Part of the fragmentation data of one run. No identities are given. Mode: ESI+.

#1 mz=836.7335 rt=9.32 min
836.7264 100
537.4478 32
549.4828 28
563.4647 26
591.4962 19
819.6986 12
565.4825 10
523.4695 5
577.5148 5
551.4976 4
491.4066 3
515.4087 2
597.4831 2
539.4099 2
599.5094 1
834.0425 1
517.4286 1
777.5977 1

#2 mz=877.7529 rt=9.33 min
877.7539 100
578.5175 13
604.5366 9
683.6257 7
577.5173 5
603.5287 4
217.0151 3
574.4804 3
576.5042 3
682.6202 2
573.4810 2
671.5001 2
817.5725 2
59.0621 2
681.6123 2
842.7104 2
549.3907 2
218.0200 1

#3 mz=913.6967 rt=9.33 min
896.7332 100
195.0359 82
614.4821 36
592.5023 30
616.4941 24
591.4886 18
613.4800 18
602.5212 15
615.5004 14
626.5197 13
640.4926 12
878.7401 11
853.5788 11
601.5112 10
600.5107 8
878.7043 7
576.5001 7
552.4991 7

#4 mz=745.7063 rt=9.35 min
745.7020 100
88.0768 27
687.5664 3
184.0759 2
687.5910 2
59.0626 1
185.0828 1
545.4783 1
604.5284 1

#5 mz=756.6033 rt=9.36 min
756.6028 100
696.5866 32
337.2400 17
355.2562 5
754.1770 2
397.2857 2
483.3460 2
636.5313 2
184.0770 1
551.4973 1
525.4657 1
416.2990 1
100.1134 1
524.4829 1
636.5705 1
714.5920 1
360.3727 1
562.4286 1

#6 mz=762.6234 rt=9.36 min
465.3934 100
680.6171 91
601.5160 63
463.3772 56
545.4551 40
491.4079 32
573.4871 31
519.4400 25
517.4258 22
745.6324 18
547.4725 16
467.4081 14
575.5023 10
489.3928 7
493.4230 4
263.2381 4
184.0735 3
702.5936 3

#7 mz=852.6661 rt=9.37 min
195.0368 100
852.6761 90
547.4740 11
658.6506 7
767.6131 7
116.9678 4
817.6721 4
217.0189 3
535.4686 3
835.6665 2
551.4893 2
680.6370 2
184.0717 2
801.6316 2
603.5341 1
549.4855 1
792.5397 1
493.3930 1

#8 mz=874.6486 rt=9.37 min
680.6182 100
874.6389 70
217.0168 53
577.5143 14
575.4971 13
601.5077 7
857.7291 6
651.5323 5
871.8983 3
59.0633 3
195.0342 3
601.5305 3
184.0717 2
814.5892 2
577.4686 2
529.4091 2
573.4773 2
565.5127 2

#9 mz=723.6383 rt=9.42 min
723.6359 100
59.0631 10
636.6666 5
688.6292 4
608.5670 3
663.4498 2
706.4944 2
618.6552 1
578.5193 1
705.6819 1
424.3869 1
706.6238 1

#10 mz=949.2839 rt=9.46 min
949.2734 100
755.6193 8
59.0627 5
867.6570 3
195.0313 2
889.5702 2
100.1137 2
755.5886 1
760.1146 1
395.0460 1
793.5860 1
217.0181 1

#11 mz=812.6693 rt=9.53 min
812.6652 100
589.5206 14
197.0814 13
795.6258 12
467.4090 11
184.0734 3
575.5018 3
527.4060 3
513.3896 3
539.4005 2
777.6129 2
525.3865 2
623.5155 2
573.4832 2
515.4074 1
161.1319 1
311.2298 1
149.1326 1

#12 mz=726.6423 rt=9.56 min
726.6512 100
481.4217 19
509.4545 19
495.4467 16
467.4032 14
453.3848 6
685.4363 5
709.6300 5
523.4700 4
453.4073 4
467.4353 3
685.4661 2
88.0759 2
708.7026 2
481.4596 2
59.0620 1
95.0868 1
543.4866 1

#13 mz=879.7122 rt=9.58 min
576.5035 100
575.5068 44
59.0629 20
819.6071 16
685.5528 14
578.5225 11
862.6691 9
794.6340 8
820.6011 6
579.5258 6
577.5261 5
678.5192 5
605.4800 4
584.4653 4
876.9148 4
574.4951 4
184.0725 4
862.7226 4

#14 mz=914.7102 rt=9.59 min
897.7463 100
615.4976 77
601.5106 42
569.4513 41
577.5181 39
617.5148 32
599.5045 24
603.5306 21
879.7515 21
641.5085 21
647.4985 17
595.4651 16
597.4876 14
593.4576 12
591.4982 10
613.4716 10
627.5285 8
769.6399 8

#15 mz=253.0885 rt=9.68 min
195.0364 100
116.9686 81
59.0635 43
253.0910 9
134.9789 8
114.9522 3
152.9902 3
88.9365 3

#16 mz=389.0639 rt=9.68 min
195.0363 100
116.9684 29
371.0540 20
389.0645 6
134.9781 4
152.9889 2
329.0079 2

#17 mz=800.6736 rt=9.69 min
577.5165 100
800.6709 78
527.4076 40
501.3930 27
161.1331 6
265.2511 1
798.0956 1

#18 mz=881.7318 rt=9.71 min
881.7401 100
576.5046 41
575.4988 19
59.0632 5
578.5191 4
796.6433 3
687.5684 3
577.5154 2
864.7291 1
872.6622 1
608.4908 1
878.9183 1
821.6836 1
821.6547 1
607.4934 1
583.4996 1
584.5012 1
608.5197 1

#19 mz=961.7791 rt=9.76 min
961.7720 100
650.5204 10
649.5107 5
944.7665 4
926.7852 3
821.6508 3
59.0620 2
944.8195 2
926.8206 2
944.7368 2
626.5274 2
944.7078 1
602.4977 1
623.4966 1
431.3111 1
902.5931 1
616.5040 1
602.5523 1

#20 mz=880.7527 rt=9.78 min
880.7449 100
577.5177 53
599.5031 10
575.4995 8
583.4720 7
863.7116 7
585.4850 5
597.4866 3
607.4894 2
679.5516 2
822.6653 2
795.6403 1
581.4618 1
743.7078 1
595.4814 1
339.2867 1
337.2798 1
877.9129 1

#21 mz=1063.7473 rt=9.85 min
1063.7451 100
195.0358 48
237.0830 5
1003.6576 4
847.6641 4
116.9685 2
847.6976 2
238.0857 2
869.7051 2
923.6991 2
1046.6550 2
874.6797 2
315.1588 2
873.6855 2
869.7332 1
811.6447 1
899.7150 1
898.7114 1

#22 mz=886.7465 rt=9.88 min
886.7443 100
577.5170 51
575.4997 40
869.7151 21
627.5325 17
601.5174 8
599.5016 7
551.5021 5
603.5379 4
613.4821 4
851.7075 2
573.4866 2
587.4619 2
565.4774 1
313.2763 1
589.4822 1
341.2998 1
339.2870 1

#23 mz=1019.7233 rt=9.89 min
195.0361 100
1019.7225 98
674.5130 7
116.9686 6
825.6866 4
1016.4697 3
874.6957 3
959.6815 2
873.6483 2
873.6838 2
1002.7462 2
825.6520 2
673.5294 2
899.7333 2
698.5276 2
697.5229 1
934.6945 1
873.7192 1

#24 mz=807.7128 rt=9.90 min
807.7133 100
59.0636 12
575.4990 6
519.4374 5
547.4695 5
495.4389 5
521.4531 4
493.4224 4
549.4819 2
184.0745 2
603.5314 1
805.1169 1
577.5104 1
605.5481 1
790.6639 1
535.4698 1
548.4788 1
510.4642 1

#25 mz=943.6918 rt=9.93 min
624.5035 100
598.4887 94
597.4846 49
623.5009 47
926.7201 37
670.4861 31
195.0360 29
313.2746 16
622.4944 14
669.4867 8
311.2410 8
314.2773 7
861.6988 7
621.4860 7
672.4961 6
267.2119 5
201.1654 5
285.2226 4

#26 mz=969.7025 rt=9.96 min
195.0361 100
624.5003 70
648.5045 44
623.5020 35
650.5188 27
952.7520 24
647.4995 18
649.5131 12
670.4892 6
116.9680 5
672.5124 5
337.2713 5
339.2882 5
934.7444 5
338.2771 5
622.4980 4
622.4728 4
269.2310 4

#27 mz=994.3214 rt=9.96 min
994.3207 100
369.1241 13
295.1021 12
221.0837 12
649.5330 4
649.5038 4
647.4913 4
977.7546 4
281.0499 4
207.0306 3
443.1418 2
671.5074 2
977.3323 2
387.2809 2
355.0694 2
147.0650 2
606.1194 1
673.5086 1

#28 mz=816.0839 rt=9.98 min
184.0732 100
516.5062 39
798.7662 33
758.5550 22
577.5148 20
518.5273 13
797.6911 13
518.5472 12
622.0273 11
543.4602 11
798.0698 10
604.0560 9
577.5349 7
250.2535 7
603.0026 7
427.0204 6
205.1589 6
799.6511 6

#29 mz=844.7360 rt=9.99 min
547.4660 100
599.4965 92
827.7034 76
573.4817 68
844.7284 63
545.4523 42
549.4858 31
601.5117 27
571.4684 15
809.6965 14
263.2368 14
549.0022 9
575.4987 8
842.0279 8
261.2212 7
285.2424 6
337.2733 6
245.2262 5

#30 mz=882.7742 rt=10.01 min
865.7109 100
585.4855 72
587.5015 63
597.4853 44
601.5149 39
197.0809 36
599.5002 24
198.0844 16
583.4712 15
847.6979 12
577.5163 7
864.8085 7
573.4830 5
261.2198 4
589.5098 4
337.2745 4
623.4980 4
199.0844 3

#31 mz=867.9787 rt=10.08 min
523.4689 100
595.4775 30
623.4943 19
580.5290 17
863.7197 15
851.7025 15
579.5248 12
850.7475 11
578.5040 10
785.6468 9
311.2350 9
563.7926 9
607.5568 8
577.5062 7
611.8714 6
576.4935 6
564.7983 5
285.2403 5

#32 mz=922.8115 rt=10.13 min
576.5052 100
577.5078 88
905.7478 45
575.5009 43
625.5102 35
649.5078 34
648.5046 25
624.5035 23
623.4966 13
599.4974 9
647.4982 8
311.2377 7
601.5052 7
312.2415 7
627.5268 6
919.8030 6
651.5245 6
313.2679 5

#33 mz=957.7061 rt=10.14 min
875.7019 100
799.6654 11
952.7433 5
899.7079 4
799.7032 3
795.7176 2
521.4493 2
619.4752 1
952.6945 1
904.6602 1

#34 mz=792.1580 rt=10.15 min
547.4547 100
575.4996 100
547.4703 62
521.4665 57
492.5172 47
774.8328 35
519.4547 34
510.5178 34
495.4427 34
774.7734 28
549.4825 24
184.0712 20
518.5435 17
493.3823 17
774.7504 14
495.3937 11
492.5268 11
495.4224 11

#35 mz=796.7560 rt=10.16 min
523.4629 100
522.4584 86
579.5235 76
496.4439 73
497.4468 66
551.4938 65
550.4894 50
578.5206 48
521.4543 30
495.4395 29
525.4773 26
524.4742 25
549.4850 15
577.5172 15
553.5090 7
552.5028 6
779.7022 5
794.1724 4

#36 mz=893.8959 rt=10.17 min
876.7047 100
825.6854 50
579.5185 35
828.6648 30
578.5098 28
577.5256 26
606.5432 23
604.5369 21
576.5197 21
88.0778 20
858.6838 20
877.7211 19
827.6732 18
578.5327 16
876.7905 15
580.5069 15
605.5374 15
549.4734 14

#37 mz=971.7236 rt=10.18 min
195.0355 100
626.5163 81
625.5175 44
624.5052 36
954.7574 30
650.5232 28
649.5200 18
623.5030 16
672.5028 14
698.5201 12
652.5356 8
339.2891 6
906.6425 6
116.9700 6
889.7072 5
651.5242 5
670.4847 5
697.5079 5

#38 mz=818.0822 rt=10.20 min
518.5284 100
800.7900 51
521.4496 32
547.4625 29
252.2695 27
760.5853 23
509.4510 19
601.5106 18
519.4592 16
800.8167 15
538.5612 14
520.5411 13
523.4755 11
551.4952 10
545.4500 10
523.4652 10
536.5290 9
184.0752 9

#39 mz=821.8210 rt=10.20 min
548.4725 100
576.5036 98
524.4718 92
522.4576 72
547.4698 70
523.4692 68
575.5012 59
550.4893 51
521.4545 48
604.5358 33
549.4857 27
578.5200 24
603.5325 12
804.7130 12
577.5176 10
819.1008 6
263.2374 5
520.4418 5

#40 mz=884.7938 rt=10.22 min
587.5010 100
599.4993 65
867.7360 54
589.5153 53
585.4849 41
597.4838 27
601.5146 18
866.8273 14
603.5303 11
575.4979 10
625.5119 7
849.7225 7
580.8256 7
561.4882 6
611.5025 6
563.5007 5
261.2210 4
337.2712 4

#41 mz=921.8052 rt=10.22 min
576.5041 100
575.5011 64
648.5059 35
904.7397 33
624.5004 29
600.5044 17
623.5016 14
647.5016 14
599.5045 8
311.2375 7
313.2742 6
578.5261 4
622.4919 4
650.5143 4
293.2272 3
312.2393 3
649.5184 2
203.1802 2

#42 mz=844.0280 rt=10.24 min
544.5397 100
547.4646 61
599.5065 54
571.4630 52
549.4620 47
546.5588 17
250.2522 16
577.5215 14
827.7128 12
573.5008 10
546.5392 10
826.7691 8
523.4769 7
95.0822 4
184.0645 4
598.5563 4
121.0976 3

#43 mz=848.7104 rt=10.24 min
550.4879 100
551.4907 97
575.4928 91
549.4795 87
603.5227 75
574.4886 70
577.5064 67
548.4731 62
576.5037 60
602.5197 58
831.7312 35
547.4697 22
573.4845 22
601.5157 16
552.5035 8
553.5073 8
813.7184 8
846.0298 6

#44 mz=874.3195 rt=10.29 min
576.5039 100
600.5053 85
575.5005 62
577.5092 46
601.5102 39
599.5023 37
574.4904 31
856.7435 30
857.7488 27
578.5215 23
602.5212 18
573.4868 14
579.5243 9
603.5253 8
263.2375 5
838.7365 4
839.7378 4
264.2412 3

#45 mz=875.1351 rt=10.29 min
577.5079 100
576.5048 92
601.5081 86
600.5051 71
857.7479 58
575.4983 57
574.4908 27
579.5238 23
578.5200 22
599.5020 20
603.5246 17
602.5215 14
839.7335 9
573.4859 8
263.2372 4
871.9700 4
264.2403 3
261.2216 2

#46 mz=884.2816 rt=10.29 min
563.5016 100
577.5081 51
575.4995 48
884.2791 43
576.5028 41
601.5100 37
867.7365 33
599.5001 32
866.8253 29
585.4889 27
600.5032 26
611.5020 20
579.8260 16
589.5153 16
625.5111 15
603.5214 14
580.8334 13
574.4792 12

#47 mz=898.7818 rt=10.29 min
601.5126 100
599.4979 97
881.7509 86
898.7760 64
603.5277 40
863.7436 17
625.5151 11
263.2378 11
575.5015 11
339.2890 9
603.1234 8
337.2742 7
895.9006 7
261.2225 7
265.2531 6
627.5322 5
245.2276 4
525.4650 4

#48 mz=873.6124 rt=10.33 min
600.5033 100
576.5023 91
578.5188 82
856.7413 79
599.5000 72
575.4996 72
574.4889 66
577.5159 62
573.4857 45
602.5193 27
838.7330 19
261.2219 14
601.5182 13
313.2747 10
550.4908 9
870.9705 9
339.2898 8
243.2117 7

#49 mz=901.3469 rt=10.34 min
601.5100 100
603.5250 98
602.5189 93
600.5054 66
604.5320 55
883.7632 42
884.7671 40
605.5400 33
596.8570 28
599.4988 21
597.8614 16
612.8822 15
627.5247 15
577.5091 12
606.5416 12
576.5064 10
626.5222 8
613.8919 7

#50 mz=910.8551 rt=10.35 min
589.5168 100
892.8421 62
893.7543 48
611.4993 32
828.7058 29
623.4998 26
577.5145 25
563.4996 20
637.5187 20
613.5163 20
591.5325 19
625.5154 14
612.6064 12
630.6149 12
287.2371 8
651.5344 7
262.2541 7
565.5151 6

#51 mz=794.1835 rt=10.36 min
521.4637 100
549.4760 94
495.4383 68
577.5187 55
521.4351 41
495.4581 30
523.4615 26
523.4947 26
551.4918 18
776.7907 17
577.5385 14
577.4874 11
549.5232 11
184.0718 10
265.2503 7
776.7562 4

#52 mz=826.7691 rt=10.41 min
826.7621 100
552.4924 19
553.4988 16
551.4916 15
526.4777 14
525.4742 12
580.5253 11
581.5289 10
579.5244 9
527.4788 7
550.4921 7
524.4714 6
578.5157 4
554.5207 3
555.5142 2
523.4633 1
609.5716 1
369.3553 1

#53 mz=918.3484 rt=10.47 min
613.8890 100
918.3457 65
614.8976 27
612.8847 26
611.9085 4
915.4019 3
615.8967 2
615.5161 2

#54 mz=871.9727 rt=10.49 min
572.5774 100
575.4954 73
574.5952 40
854.8131 38
598.4936 37
599.4962 36
576.4940 32
854.7098 30
574.5043 28
600.5983 25
573.4771 24
574.4718 22
598.6086 20
597.4873 15
550.4642 14
250.2497 13
600.4984 11
854.7490 10

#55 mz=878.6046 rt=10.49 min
579.5198 100
578.5131 98
604.5262 82
580.5255 75
603.5217 67
577.5077 64
605.5268 60
581.5262 40
576.5020 30
861.7682 23
602.5162 21
606.5423 6
575.4954 6
607.5445 4
843.7751 3
601.5164 3
265.2495 2
264.2401 2

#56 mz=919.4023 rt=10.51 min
614.8912 100
613.8877 71
615.8972 11
612.8845 8
916.3952 2
611.9166 1

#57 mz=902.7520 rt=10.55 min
603.5248 100
602.5209 86
605.5396 78
604.5370 76
885.7780 62
601.5140 59
600.5061 33
629.5407 27
628.5380 21
578.5230 21
579.5263 19
577.5146 14
599.5026 11
607.5552 11
867.7686 10
606.5527 9
576.5058 7
899.9069 7

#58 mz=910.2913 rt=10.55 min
905.7477 100
605.8433 28
606.8469 28
608.8585 22
609.8646 22
607.8525 20
611.8704 17
610.8738 17
607.8729 12
625.5154 10
653.5545 9
623.5010 7
601.5212 7
627.5288 6
621.4789 5
612.8854 4
315.2642 4
907.8876 3

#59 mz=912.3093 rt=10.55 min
912.3060 100
591.5297 42
609.8619 22
608.8593 22
607.8513 19
610.8726 17
894.8540 16
895.7733 12
611.8795 9
613.5133 9
612.8873 8
625.5223 7
639.5268 4
589.5118 3
613.8845 3
614.6241 3
611.4932 3
264.2673 3

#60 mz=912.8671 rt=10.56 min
591.5329 100
894.8554 88
895.7712 30
625.5134 25
613.5182 24
614.6198 15
264.2689 13
630.6128 10
627.5355 9
287.2382 9
632.6284 8
611.5040 8
639.5308 6
565.5162 6
589.5194 6
269.2263 6
609.8666 6
610.8718 6

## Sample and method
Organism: Homo sapiens
Clinical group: bipolar disorder (type I)
Method: positive mode QTOF
Material: fasted plasma
Title: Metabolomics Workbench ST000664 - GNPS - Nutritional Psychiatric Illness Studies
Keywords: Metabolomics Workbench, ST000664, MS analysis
